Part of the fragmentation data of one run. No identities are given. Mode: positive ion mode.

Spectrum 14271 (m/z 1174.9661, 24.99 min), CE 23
intense, above 30% of base peak: [1119.356, 1101.189, 994.663, 697.264, 315.302, 297.709, 207.756]

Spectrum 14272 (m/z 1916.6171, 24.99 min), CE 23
intense, above 30% of base peak: [1191.530, 979.165, 419.627, 357.207, 308.861, 189.840]

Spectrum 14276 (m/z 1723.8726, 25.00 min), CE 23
intense, above 30% of base peak: [1569.018, 953.675, 557.040, 476.103, 271.194, 269.094, 152.096]

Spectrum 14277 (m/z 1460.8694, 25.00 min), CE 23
intense, above 30% of base peak: [1078.751, 885.479, 526.842, 474.881, 273.960, 272.828, 232.868, 231.189]

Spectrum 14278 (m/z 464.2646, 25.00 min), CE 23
intense, above 30% of base peak: [347.214, 274.488, 268.580, 267.895, 248.157, 75.325, 74.748, 71.129, 66.458, 52.140]

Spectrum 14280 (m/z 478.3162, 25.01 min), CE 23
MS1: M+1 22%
intense, above 30% of base peak: [456.041, 202.962, 57.018, 56.998]

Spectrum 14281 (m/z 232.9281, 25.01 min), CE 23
intense, above 30% of base peak: [232.929, 136.953, 77.915]

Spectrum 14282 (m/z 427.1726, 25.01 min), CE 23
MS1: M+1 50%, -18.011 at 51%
intense, above 30% of base peak: [427.174]
moderate, 10-30%: [274.213, 207.024, 202.066, 187.197, 183.205, 156.804, 73.027, 56.086]

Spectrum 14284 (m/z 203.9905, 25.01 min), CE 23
intense, above 30% of base peak: [203.991]
moderate, 10-30%: [187.711, 162.010, 128.668, 107.208, 98.162, 65.511, 49.815, 47.511]

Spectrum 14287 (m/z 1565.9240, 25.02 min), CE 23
intense, above 30% of base peak: [822.247, 313.338, 258.397, 231.083, 223.706, 204.560, 194.558, 166.537]

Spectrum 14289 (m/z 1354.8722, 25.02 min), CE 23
intense, above 30% of base peak: [876.020, 388.348, 296.822, 244.255, 202.089, 159.846]

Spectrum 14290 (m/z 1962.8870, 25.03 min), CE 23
intense, above 30% of base peak: [1155.652, 893.350, 636.316, 495.990, 439.587, 312.902, 260.926, 206.674, 205.663, 160.470]

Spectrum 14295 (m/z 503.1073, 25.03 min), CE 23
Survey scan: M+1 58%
intense, above 30% of base peak: [415.038, 299.062, 281.051]
moderate, 10-30%: [503.109, 363.244, 340.011, 197.887, 167.055]

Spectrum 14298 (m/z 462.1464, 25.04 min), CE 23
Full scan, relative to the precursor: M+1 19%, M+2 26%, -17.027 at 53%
intense, above 30% of base peak: [447.959, 424.831, 353.106, 124.129, 104.130, 90.067, 65.957]

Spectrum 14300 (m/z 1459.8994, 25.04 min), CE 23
intense, above 30% of base peak: [1274.861, 398.419, 386.212, 218.244]

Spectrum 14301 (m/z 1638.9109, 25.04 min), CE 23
intense, above 30% of base peak: [857.422, 847.113, 581.980, 456.640, 247.521, 202.089, 167.203, 152.513]

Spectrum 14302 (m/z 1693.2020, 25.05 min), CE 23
intense, above 30% of base peak: [1548.041, 1221.371, 801.593, 564.334, 557.935, 325.238, 202.089, 202.066, 155.344]

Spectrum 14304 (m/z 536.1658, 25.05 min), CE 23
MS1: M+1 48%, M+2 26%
intense, above 30% of base peak: [522.564, 415.036, 394.121, 299.062]
moderate, 10-30%: [402.093, 281.054, 179.947, 141.865]

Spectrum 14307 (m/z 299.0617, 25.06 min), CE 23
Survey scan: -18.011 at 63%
intense, above 30% of base peak: [299.062, 106.867, 89.067, 82.918, 59.995]

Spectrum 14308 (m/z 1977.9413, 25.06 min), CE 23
intense, above 30% of base peak: [1480.486, 1383.087, 1179.553, 646.852, 550.868, 232.993, 200.959, 186.266, 177.326, 154.205]

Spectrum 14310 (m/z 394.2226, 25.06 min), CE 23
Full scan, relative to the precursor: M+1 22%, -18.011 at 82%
intense, above 30% of base peak: [234.868, 177.063, 92.044, 83.925, 52.961]

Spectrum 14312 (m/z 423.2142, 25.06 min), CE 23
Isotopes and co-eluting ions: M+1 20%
intense, above 30% of base peak: [423.214]
faint, below 10%: [325.044, 298.016, 181.064, 164.816, 86.953]

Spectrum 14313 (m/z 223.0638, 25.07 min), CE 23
intense, above 30% of base peak: [223.064]
moderate, 10-30%: [219.627, 184.610, 135.317, 124.086, 103.977, 97.770, 97.766, 84.322, 54.818]

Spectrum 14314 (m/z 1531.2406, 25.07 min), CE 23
intense, above 30% of base peak: [1007.688, 545.220, 377.162, 353.795, 315.462, 309.655, 301.935, 258.932, 206.644]

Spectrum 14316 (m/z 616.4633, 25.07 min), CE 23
intense, above 30% of base peak: [547.262, 439.625, 369.324, 161.441, 91.053, 65.398]

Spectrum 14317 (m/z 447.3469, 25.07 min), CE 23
intense, above 30% of base peak: [361.028, 108.461, 76.132, 74.240, 57.993, 52.437, 50.167]

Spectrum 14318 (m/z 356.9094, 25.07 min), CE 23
intense, above 30% of base peak: [342.978, 136.849, 116.071, 90.001]

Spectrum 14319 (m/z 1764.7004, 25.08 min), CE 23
intense, above 30% of base peak: [890.820, 373.625, 333.402, 319.808, 182.396, 175.252, 163.193, 150.299]

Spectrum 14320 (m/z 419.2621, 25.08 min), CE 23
intense, above 30% of base peak: [395.190, 297.749, 282.903, 122.908, 111.847, 105.032, 103.090, 98.925, 90.047]

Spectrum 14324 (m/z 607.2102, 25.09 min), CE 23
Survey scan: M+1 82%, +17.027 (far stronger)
intense, above 30% of base peak: [447.197, 413.856, 203.942, 173.203, 160.144, 153.099, 139.876, 113.939, 84.948]

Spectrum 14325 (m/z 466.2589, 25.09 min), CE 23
intense, above 30% of base peak: [306.919, 162.117, 110.849, 104.018, 62.058, 51.081]

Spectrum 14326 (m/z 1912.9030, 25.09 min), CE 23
intense, above 30% of base peak: [1311.365, 934.790, 522.759, 488.521, 481.112, 442.701, 439.077, 182.059, 179.787, 155.662]

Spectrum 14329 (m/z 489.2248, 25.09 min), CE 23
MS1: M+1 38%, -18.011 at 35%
intense, above 30% of base peak: [489.225]
faint, below 10%: [142.699, 138.955, 116.273, 90.984, 83.666, 66.278]

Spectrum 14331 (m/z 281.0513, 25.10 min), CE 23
intense, above 30% of base peak: [281.052, 213.091, 95.022, 76.987]

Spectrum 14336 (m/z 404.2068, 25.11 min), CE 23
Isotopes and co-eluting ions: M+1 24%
intense, above 30% of base peak: [316.145, 254.804, 193.832, 88.978, 61.985]

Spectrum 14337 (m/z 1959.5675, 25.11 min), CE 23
intense, above 30% of base peak: [1489.718, 1149.601, 296.614, 202.066, 159.387]

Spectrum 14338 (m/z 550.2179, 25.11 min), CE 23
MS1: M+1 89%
intense, above 30% of base peak: [453.700, 276.597, 229.572, 229.347, 212.207, 190.465, 94.756, 76.428, 69.509]

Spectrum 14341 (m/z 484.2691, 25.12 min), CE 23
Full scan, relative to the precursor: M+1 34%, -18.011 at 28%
intense, above 30% of base peak: [484.275, 422.041, 398.139, 391.148, 341.130, 118.939, 97.946, 83.057, 69.927, 52.075]

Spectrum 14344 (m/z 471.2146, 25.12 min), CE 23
intense, above 30% of base peak: [471.212]
moderate, 10-30%: [303.915, 271.819, 221.183, 180.115, 145.897, 124.963, 72.928]

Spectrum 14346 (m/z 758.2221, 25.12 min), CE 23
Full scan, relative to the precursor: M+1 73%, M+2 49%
intense, above 30% of base peak: [503.108, 429.088, 415.037, 355.070, 299.062]
moderate, 10-30%: [359.028, 281.051, 239.095, 221.085, 149.045]

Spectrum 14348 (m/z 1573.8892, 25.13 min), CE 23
intense, above 30% of base peak: [740.025, 293.958, 274.021, 243.328]

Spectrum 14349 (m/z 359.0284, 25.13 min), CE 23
intense, above 30% of base peak: [207.130, 171.617, 164.445, 99.027, 54.522]

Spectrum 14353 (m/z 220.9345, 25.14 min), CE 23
intense, above 30% of base peak: [90.977]
moderate, 10-30%: [202.632, 180.623, 177.492, 151.983, 125.284, 81.532, 77.838, 57.350]

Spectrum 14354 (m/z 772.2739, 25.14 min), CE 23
intense, above 30% of base peak: [741.616, 677.129, 195.415, 133.260, 107.706, 80.948]

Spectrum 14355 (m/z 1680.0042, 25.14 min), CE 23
intense, above 30% of base peak: [907.357, 749.838, 739.993, 530.253, 346.260, 333.079, 308.194, 265.206, 178.687, 162.997]

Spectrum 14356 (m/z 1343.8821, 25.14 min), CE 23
intense, above 30% of base peak: [1164.971, 1055.473, 785.067, 269.214]

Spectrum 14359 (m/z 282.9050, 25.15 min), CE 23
intense, above 30% of base peak: [242.788, 190.186, 176.070, 63.009]

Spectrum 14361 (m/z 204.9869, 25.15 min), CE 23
intense, above 30% of base peak: [204.987]
moderate, 10-30%: [88.978, 71.035]
faint, below 10%: [94.128, 86.938]

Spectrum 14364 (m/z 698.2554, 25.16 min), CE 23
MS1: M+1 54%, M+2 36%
intense, above 30% of base peak: [387.445, 369.123, 328.920, 295.103, 239.094, 208.857, 120.905]

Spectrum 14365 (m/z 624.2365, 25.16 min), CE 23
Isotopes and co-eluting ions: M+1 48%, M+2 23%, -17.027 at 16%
intense, above 30% of base peak: [459.076, 222.005, 166.071, 133.932]

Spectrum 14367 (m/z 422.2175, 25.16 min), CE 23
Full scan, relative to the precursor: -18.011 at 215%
intense, above 30% of base peak: [393.103, 131.894, 102.128, 84.352, 78.366]

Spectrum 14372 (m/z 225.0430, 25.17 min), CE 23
intense, above 30% of base peak: [225.043]
moderate, 10-30%: [103.890]

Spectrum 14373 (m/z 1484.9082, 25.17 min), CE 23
intense, above 30% of base peak: [710.214, 674.292, 561.465, 538.411, 357.020, 324.759, 264.067, 220.772, 215.983, 191.952]

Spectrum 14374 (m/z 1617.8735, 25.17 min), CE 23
intense, above 30% of base peak: [1443.423, 1006.057, 943.487, 848.139, 829.987, 640.557, 520.214, 393.597, 282.676, 216.587]

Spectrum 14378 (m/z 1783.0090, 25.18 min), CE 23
intense, above 30% of base peak: [1502.169, 1409.938, 1081.903, 660.313, 398.974, 350.330, 278.344, 219.390, 181.533, 168.327]

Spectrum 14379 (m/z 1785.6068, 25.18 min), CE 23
intense, above 30% of base peak: [914.335, 723.675, 658.403, 598.072, 370.549]

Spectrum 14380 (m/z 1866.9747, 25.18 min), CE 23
intense, above 30% of base peak: [604.240, 265.705, 261.238, 212.037, 208.242, 202.089, 185.441, 184.372, 182.316]

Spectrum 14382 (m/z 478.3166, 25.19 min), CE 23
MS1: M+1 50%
intense, above 30% of base peak: [392.882, 277.374, 263.496, 257.698, 224.683, 101.276, 73.925, 71.238, 65.244, 55.776]

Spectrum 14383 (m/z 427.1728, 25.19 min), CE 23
intense, above 30% of base peak: [427.172]
moderate, 10-30%: [337.178, 251.022, 183.120]

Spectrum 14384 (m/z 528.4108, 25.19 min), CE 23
intense, above 30% of base peak: [479.559, 246.780, 164.879, 75.070]

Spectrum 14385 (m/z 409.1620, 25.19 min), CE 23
intense, above 30% of base peak: [409.162]
moderate, 10-30%: [369.347, 362.246, 350.939, 305.086, 215.949]

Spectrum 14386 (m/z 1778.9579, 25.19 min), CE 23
intense, above 30% of base peak: [449.705, 372.598, 352.127, 307.103, 198.435, 193.056, 185.221, 159.791, 155.421]

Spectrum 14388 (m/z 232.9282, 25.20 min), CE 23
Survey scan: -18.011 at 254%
intense, above 30% of base peak: [89.900]

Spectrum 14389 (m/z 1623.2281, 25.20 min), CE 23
intense, above 30% of base peak: [1478.614, 1072.035, 955.203, 813.649, 451.856, 428.612, 376.951, 347.587, 343.636, 248.937]

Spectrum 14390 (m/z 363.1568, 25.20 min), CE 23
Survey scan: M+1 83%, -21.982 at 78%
intense, above 30% of base peak: [363.156, 233.054]
moderate, 10-30%: [193.138, 125.137, 85.002, 70.918]

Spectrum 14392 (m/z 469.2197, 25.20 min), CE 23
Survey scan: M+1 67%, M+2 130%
intense, above 30% of base peak: [469.220, 459.664, 389.000, 357.460, 229.390, 201.446, 84.377, 63.419, 58.817, 51.287]

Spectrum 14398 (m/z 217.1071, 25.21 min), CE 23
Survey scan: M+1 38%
intense, above 30% of base peak: [217.106, 155.070]
moderate, 10-30%: [132.064, 113.845, 82.084, 72.909, 60.932]

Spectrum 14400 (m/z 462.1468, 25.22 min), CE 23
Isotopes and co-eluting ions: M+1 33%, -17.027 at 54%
intense, above 30% of base peak: [153.150, 148.001, 88.978, 79.898, 64.989, 60.049, 51.929]

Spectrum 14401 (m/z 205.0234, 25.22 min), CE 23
intense, above 30% of base peak: [205.023]
moderate, 10-30%: [88.978, 54.069]
faint, below 10%: [164.210, 148.007, 116.005, 112.028, 85.886, 83.898]

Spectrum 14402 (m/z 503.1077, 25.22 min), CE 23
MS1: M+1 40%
intense, above 30% of base peak: [415.037, 383.896, 299.062, 281.051, 167.056]
moderate, 10-30%: [359.028, 301.998, 154.851, 123.935, 55.017]

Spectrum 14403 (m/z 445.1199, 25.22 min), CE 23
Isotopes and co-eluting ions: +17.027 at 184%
intense, above 30% of base peak: [386.301, 370.681, 359.029, 187.165, 171.902, 134.826, 80.093]

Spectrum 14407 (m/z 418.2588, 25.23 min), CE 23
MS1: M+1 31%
intense, above 30% of base peak: [365.335, 316.897, 274.008, 222.242, 117.857, 112.992]

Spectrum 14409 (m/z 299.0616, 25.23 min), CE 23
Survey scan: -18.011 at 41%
intense, above 30% of base peak: [299.062, 232.266, 149.038, 94.941, 76.082]

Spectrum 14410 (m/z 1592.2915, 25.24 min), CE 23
intense, above 30% of base peak: [1443.999, 1017.941, 557.987, 341.902, 286.009]

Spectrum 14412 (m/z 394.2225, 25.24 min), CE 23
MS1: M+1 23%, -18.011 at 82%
intense, above 30% of base peak: [382.511, 245.581, 226.641, 169.707, 167.936, 113.594, 51.048]

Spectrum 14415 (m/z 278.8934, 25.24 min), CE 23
intense, above 30% of base peak: [262.462, 248.385, 97.450, 58.124, 57.880, 52.662, 50.243]

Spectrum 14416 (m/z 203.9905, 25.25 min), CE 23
intense, above 30% of base peak: [203.990]
moderate, 10-30%: [202.089]

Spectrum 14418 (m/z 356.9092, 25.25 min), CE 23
intense, above 30% of base peak: [346.747, 130.082, 86.995]

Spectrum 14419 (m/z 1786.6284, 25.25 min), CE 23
intense, above 30% of base peak: [1739.733, 1138.634, 1105.642, 1094.576, 898.342, 618.690, 311.408, 263.376, 171.173, 151.718]

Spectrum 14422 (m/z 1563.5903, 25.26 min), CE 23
intense, above 30% of base peak: [203.085]
moderate, 10-30%: [1392.885, 960.610, 900.768, 612.593, 466.075, 445.093, 418.330, 307.913, 174.925]

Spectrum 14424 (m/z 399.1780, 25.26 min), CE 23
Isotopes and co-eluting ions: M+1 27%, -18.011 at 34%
intense, above 30% of base peak: [399.178]
faint, below 10%: [329.947, 307.738, 127.132, 74.983, 59.961, 53.003]

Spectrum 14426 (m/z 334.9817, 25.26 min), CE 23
intense, above 30% of base peak: [205.023, 180.229, 62.997, 54.023]

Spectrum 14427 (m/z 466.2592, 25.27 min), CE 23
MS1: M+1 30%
intense, above 30% of base peak: [455.806, 399.069, 286.676, 240.382, 123.706, 113.607, 76.489, 71.746, 59.614, 59.351]

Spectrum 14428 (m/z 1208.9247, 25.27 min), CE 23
intense, above 30% of base peak: [1069.504, 825.767, 699.183, 658.121, 258.977, 256.225, 206.945, 158.203]

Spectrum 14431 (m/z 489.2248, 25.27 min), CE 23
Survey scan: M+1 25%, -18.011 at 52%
intense, above 30% of base peak: [489.224]
faint, below 10%: [270.264, 233.249, 208.083, 117.097, 115.147, 77.039]

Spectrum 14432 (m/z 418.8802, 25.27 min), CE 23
intense, above 30% of base peak: [368.718, 276.861, 262.286, 241.193, 190.115, 153.125]

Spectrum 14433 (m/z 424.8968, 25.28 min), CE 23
intense, above 30% of base peak: [404.020, 200.235, 171.946, 83.013]

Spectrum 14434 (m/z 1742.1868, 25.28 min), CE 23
intense, above 30% of base peak: [1702.147, 840.200, 818.918, 651.111, 507.123, 379.404, 378.527, 230.703, 202.066, 152.547]

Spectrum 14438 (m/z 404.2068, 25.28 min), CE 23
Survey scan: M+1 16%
intense, above 30% of base peak: [162.365, 143.558, 102.675, 91.439, 89.627, 77.766, 68.170, 64.722, 61.359, 57.572]

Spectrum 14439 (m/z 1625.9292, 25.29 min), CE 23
intense, above 30% of base peak: [897.708, 402.890, 262.863, 239.464, 202.089, 165.303]

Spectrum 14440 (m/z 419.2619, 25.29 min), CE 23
intense, above 30% of base peak: [340.050, 290.755, 153.802, 149.924]

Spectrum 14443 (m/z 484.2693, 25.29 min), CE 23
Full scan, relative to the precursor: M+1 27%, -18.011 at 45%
intense, above 30% of base peak: [484.276, 319.107, 259.738, 223.994, 222.012, 202.066, 121.043]

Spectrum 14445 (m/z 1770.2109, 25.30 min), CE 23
intense, above 30% of base peak: [1756.066, 1736.471, 848.852, 775.848, 758.479, 306.828, 247.738, 185.538, 155.786]

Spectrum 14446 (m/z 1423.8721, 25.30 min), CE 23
intense, above 30% of base peak: [1197.789, 872.588, 857.965, 647.417, 269.961]

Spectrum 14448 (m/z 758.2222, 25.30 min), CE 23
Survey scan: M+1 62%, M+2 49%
intense, above 30% of base peak: [503.108, 429.089, 415.037, 359.028, 355.070, 299.062, 281.051]
moderate, 10-30%: [239.096, 221.085, 167.055]

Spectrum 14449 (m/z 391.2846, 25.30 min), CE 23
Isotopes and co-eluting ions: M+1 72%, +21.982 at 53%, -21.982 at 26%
intense, above 30% of base peak: [306.870, 287.931, 263.084, 255.103, 71.933]

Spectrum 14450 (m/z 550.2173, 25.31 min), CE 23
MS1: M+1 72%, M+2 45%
intense, above 30% of base peak: [527.177, 357.756, 233.085, 196.126, 190.788, 76.039]

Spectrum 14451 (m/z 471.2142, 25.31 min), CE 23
intense, above 30% of base peak: [471.214]
moderate, 10-30%: [460.068, 320.666, 261.746, 106.980, 53.902]

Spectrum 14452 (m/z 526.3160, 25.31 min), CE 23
intense, above 30% of base peak: [355.753, 354.925, 316.329, 155.166, 77.054]

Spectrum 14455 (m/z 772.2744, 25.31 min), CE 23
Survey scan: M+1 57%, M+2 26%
intense, above 30% of base peak: [531.079, 412.796, 275.998, 228.934, 221.850, 145.164, 124.053, 121.903]

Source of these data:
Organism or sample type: Homo sapiens
Mass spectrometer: Thermo Orbitrap Exploris 240
Time: 48 hours post infection
Strain: HFF-hTERT fibroblasts
Treatment: HCMV infection (TB40/E-GFP)
Material: cultured fibroblast cells
Run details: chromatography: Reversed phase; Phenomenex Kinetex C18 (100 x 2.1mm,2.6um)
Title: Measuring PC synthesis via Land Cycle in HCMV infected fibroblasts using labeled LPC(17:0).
